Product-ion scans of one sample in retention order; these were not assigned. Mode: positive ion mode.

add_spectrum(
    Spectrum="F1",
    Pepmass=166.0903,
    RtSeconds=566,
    peakList=[(83.0559, 6), (84.0461, 9), (85.0395, 12), (110.0598, 3), (122.0712, 3), (123.0926, 4), (124.0853, 100), (125.0704, 10), (126.0446, 5), (136.0899, 3), (148.0881, 6), (149.0636, 4)]
)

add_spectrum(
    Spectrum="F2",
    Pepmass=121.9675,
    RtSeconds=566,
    peakList=[(80.9371, 7), (83.0596, 9), (121.9647, 100)]
)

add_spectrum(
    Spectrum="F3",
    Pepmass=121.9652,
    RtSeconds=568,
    peakList=[(81.0710, 5), (121.9658, 100)]
)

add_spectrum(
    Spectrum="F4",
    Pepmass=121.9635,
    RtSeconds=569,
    peakList=[(121.0785, 5), (121.9650, 100), (122.0717, 11), (122.0974, 16)]
)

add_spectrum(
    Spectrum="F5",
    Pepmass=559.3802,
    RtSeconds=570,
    peakList=[(81.0310, 9), (89.0596, 8), (184.8866, 7), (223.8824, 7), (242.2848, 6), (261.1709, 6), (273.9433, 6), (293.1950, 9), (333.2088, 6), (358.2106, 6), (384.7281, 7), (479.3966, 7), (502.2364, 15), (515.3315, 8), (542.4500, 7), (545.3633, 7), (557.3723, 20), (559.3813, 100)]
)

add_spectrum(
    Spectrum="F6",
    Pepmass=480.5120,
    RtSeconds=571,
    peakList=[(81.0701, 4), (90.9761, 3), (98.9840, 5), (109.0965, 3), (111.1150, 4), (116.1117, 3), (124.9367, 2), (146.9079, 2), (179.8814, 3), (189.1185, 3), (203.1771, 3), (227.2021, 2), (229.2281, 3), (284.3134, 6), (435.3768, 3), (463.4024, 3), (476.6618, 2), (480.5170, 100)]
)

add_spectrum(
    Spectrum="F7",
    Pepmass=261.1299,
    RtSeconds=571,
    peakList=[(137.0940, 5), (164.0984, 4), (175.0573, 4), (203.1572, 5), (259.3029, 6), (261.1288, 100)]
)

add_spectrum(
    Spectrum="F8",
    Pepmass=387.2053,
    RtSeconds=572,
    peakList=[(82.9468, 9), (148.9302, 6), (160.9060, 4), (173.0238, 5), (217.9228, 4), (328.1410, 4), (342.1806, 8), (344.0281, 5), (371.2011, 9), (371.2344, 6), (385.1647, 5), (385.2619, 38), (387.2019, 100)]
)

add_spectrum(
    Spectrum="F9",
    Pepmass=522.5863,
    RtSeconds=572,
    peakList=[(152.0060, 20), (168.9173, 19), (188.9023, 21), (190.9056, 100), (208.9081, 61), (218.9214, 16), (252.8762, 23), (253.1259, 18), (271.3139, 19), (300.0587, 20), (316.1196, 19), (450.0562, 15), (450.9898, 19), (451.7290, 20), (480.5108, 26), (508.4234, 24), (519.3237, 24), (520.5740, 65)]
)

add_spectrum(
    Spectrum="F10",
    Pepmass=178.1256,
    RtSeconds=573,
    peakList=[(91.0573, 83), (109.0816, 100), (119.0509, 36), (149.1087, 53), (161.0492, 38), (162.1285, 47)]
)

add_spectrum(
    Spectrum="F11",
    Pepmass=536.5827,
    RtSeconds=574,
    peakList=[(80.9480, 7), (123.0585, 8), (163.0107, 11), (198.8714, 8), (217.1964, 7), (262.0396, 8), (270.3171, 6), (282.2793, 28), (283.2786, 11), (284.2989, 18), (299.3109, 11), (300.3000, 8), (312.3018, 8), (533.3374, 10), (533.3795, 12), (534.3633, 14), (534.5986, 8), (536.5829, 100)]
)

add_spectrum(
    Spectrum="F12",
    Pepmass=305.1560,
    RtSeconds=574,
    peakList=[(91.0546, 16), (113.0615, 9), (155.9642, 4), (162.0406, 4), (175.0667, 7), (209.1545, 4), (212.2329, 4), (257.9515, 4), (303.2003, 5), (305.1566, 100)]
)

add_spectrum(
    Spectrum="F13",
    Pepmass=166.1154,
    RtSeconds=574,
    peakList=[(83.0590, 4), (84.0449, 6), (124.0869, 100), (125.0860, 10), (126.0750, 3), (147.0867, 3), (148.0602, 3), (148.0837, 5), (149.0725, 4)]
)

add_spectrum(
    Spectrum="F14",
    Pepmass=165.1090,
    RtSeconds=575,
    peakList=[(83.0556, 4), (84.0401, 10), (124.0867, 100), (125.0796, 7), (138.0514, 9), (147.0605, 6), (148.0857, 41), (149.0709, 6), (165.1107, 73)]
)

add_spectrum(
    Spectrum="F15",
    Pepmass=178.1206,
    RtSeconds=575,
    peakList=[(96.0819, 58), (119.0490, 73), (135.0001, 88), (138.1020, 79), (145.0796, 58), (149.1085, 100)]
)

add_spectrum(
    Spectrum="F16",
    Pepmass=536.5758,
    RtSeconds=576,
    peakList=[(116.1071, 5), (210.2200, 7), (213.9853, 6), (282.2781, 35), (284.2976, 5), (300.3045, 10), (309.2937, 5), (310.3103, 6), (311.2996, 5), (369.0079, 7), (371.8337, 6), (465.3657, 6), (517.3129, 5), (533.3602, 15), (533.3960, 15), (534.3273, 6), (534.3671, 7), (536.5815, 100)]
)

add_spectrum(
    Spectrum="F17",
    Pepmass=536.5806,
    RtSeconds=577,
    peakList=[(102.0667, 7), (170.0345, 6), (247.8170, 6), (256.2674, 8), (260.8624, 6), (267.9828, 6), (282.2818, 16), (283.2881, 17), (284.2908, 16), (309.2626, 7), (354.3676, 7), (369.2184, 6), (371.0944, 6), (494.8163, 6), (533.3327, 7), (533.3681, 8), (534.5272, 9), (536.5783, 100)]
)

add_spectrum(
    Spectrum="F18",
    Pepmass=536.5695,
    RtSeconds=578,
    peakList=[(162.9950, 3), (176.0272, 3), (184.2188, 5), (185.1991, 4), (190.8868, 4), (197.0705, 3), (211.0464, 4), (234.0005, 5), (255.1582, 4), (282.2773, 18), (283.2906, 4), (284.2912, 10), (299.3037, 5), (367.1680, 3), (440.2607, 4), (533.3751, 8), (534.5659, 4), (536.5773, 100)]
)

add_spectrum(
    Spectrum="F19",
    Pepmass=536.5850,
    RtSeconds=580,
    peakList=[(81.0322, 4), (87.0409, 4), (90.9773, 4), (111.0428, 3), (127.1603, 5), (189.8206, 4), (198.8637, 3), (254.2445, 4), (282.2819, 17), (284.2914, 14), (387.3040, 4), (419.0181, 4), (453.4802, 4), (479.3291, 4), (496.9942, 4), (520.5377, 5), (533.3193, 4), (536.5781, 100)]
)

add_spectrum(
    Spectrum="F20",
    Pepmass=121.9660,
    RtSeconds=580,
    peakList=[(83.0602, 4), (111.0635, 4), (121.9663, 100)]
)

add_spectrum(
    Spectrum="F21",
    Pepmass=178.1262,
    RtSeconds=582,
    peakList=[(119.0474, 16), (120.0519, 8), (136.0839, 8), (137.0844, 5), (150.1005, 7), (178.1227, 100)]
)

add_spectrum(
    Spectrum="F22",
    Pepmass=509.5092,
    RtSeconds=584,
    peakList=[(155.0677, 9), (168.0396, 7), (177.0258, 7), (221.7899, 10), (225.2364, 7), (226.2140, 11), (254.2479, 100), (255.2495, 14), (271.2688, 30), (282.2765, 78), (283.2816, 12), (284.2811, 13), (287.0162, 8), (299.3172, 7), (306.0034, 6), (361.1491, 6), (507.2968, 6), (507.5572, 6)]
)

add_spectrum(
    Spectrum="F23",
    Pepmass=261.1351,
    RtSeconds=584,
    peakList=[(191.1039, 68), (192.9060, 58), (204.0242, 100)]
)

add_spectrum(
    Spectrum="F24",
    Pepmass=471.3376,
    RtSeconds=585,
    peakList=[(147.0168, 7), (216.9203, 6), (232.9834, 7), (240.9682, 9), (300.9213, 6), (343.0039, 5), (388.9858, 4), (431.9573, 5), (455.2833, 4), (467.5319, 4), (468.2638, 10), (468.4398, 12), (468.5445, 18), (468.8210, 12), (469.1957, 4), (469.3715, 6), (471.3323, 100)]
)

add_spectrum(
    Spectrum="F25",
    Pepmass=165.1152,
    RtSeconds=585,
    peakList=[(82.0668, 10), (83.0623, 9), (108.0809, 4), (121.0688, 4), (124.0859, 100), (125.0649, 7), (147.0882, 5), (148.0901, 11), (165.1121, 54)]
)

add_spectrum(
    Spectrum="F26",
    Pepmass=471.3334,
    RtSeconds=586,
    peakList=[(98.9843, 56), (104.0057, 41), (107.9620, 48), (132.9860, 34), (147.0168, 47), (171.1455, 33), (190.9008, 47), (233.0267, 89), (234.0222, 45), (235.0086, 44), (244.2889, 34), (270.2236, 31), (274.1993, 41), (301.0192, 41), (304.9885, 36), (404.9205, 44), (468.5373, 100), (469.2444, 34)]
)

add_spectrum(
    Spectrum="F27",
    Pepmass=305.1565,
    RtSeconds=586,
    peakList=[(96.0768, 4), (168.0355, 4), (190.0177, 6), (190.1167, 7), (212.2354, 2), (218.9234, 3), (303.1423, 9), (303.2424, 5), (305.1563, 100)]
)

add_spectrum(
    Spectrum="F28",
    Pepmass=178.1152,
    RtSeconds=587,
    peakList=[(121.0755, 45), (133.0705, 100), (136.0889, 70), (138.0898, 38), (139.0997, 51)]
)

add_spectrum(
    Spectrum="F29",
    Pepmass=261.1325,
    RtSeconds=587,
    peakList=[(158.9766, 12), (219.1015, 7), (261.1300, 100)]
)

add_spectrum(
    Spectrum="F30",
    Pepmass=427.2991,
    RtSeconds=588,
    peakList=[(90.9759, 31), (108.0896, 9), (135.0056, 8), (167.0921, 6), (168.0658, 7), (182.1500, 6), (190.8996, 7), (226.9546, 8), (280.9954, 6), (283.0904, 6), (283.3218, 6), (346.9573, 6), (360.0582, 9), (360.1794, 6), (383.2404, 7), (425.1868, 6), (425.2944, 8), (427.3038, 100)]
)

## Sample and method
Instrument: maXis
Study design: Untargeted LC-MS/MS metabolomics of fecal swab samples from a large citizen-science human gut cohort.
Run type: blank
Dataset: AmericanGut3K dataset
Keywords: Fecal
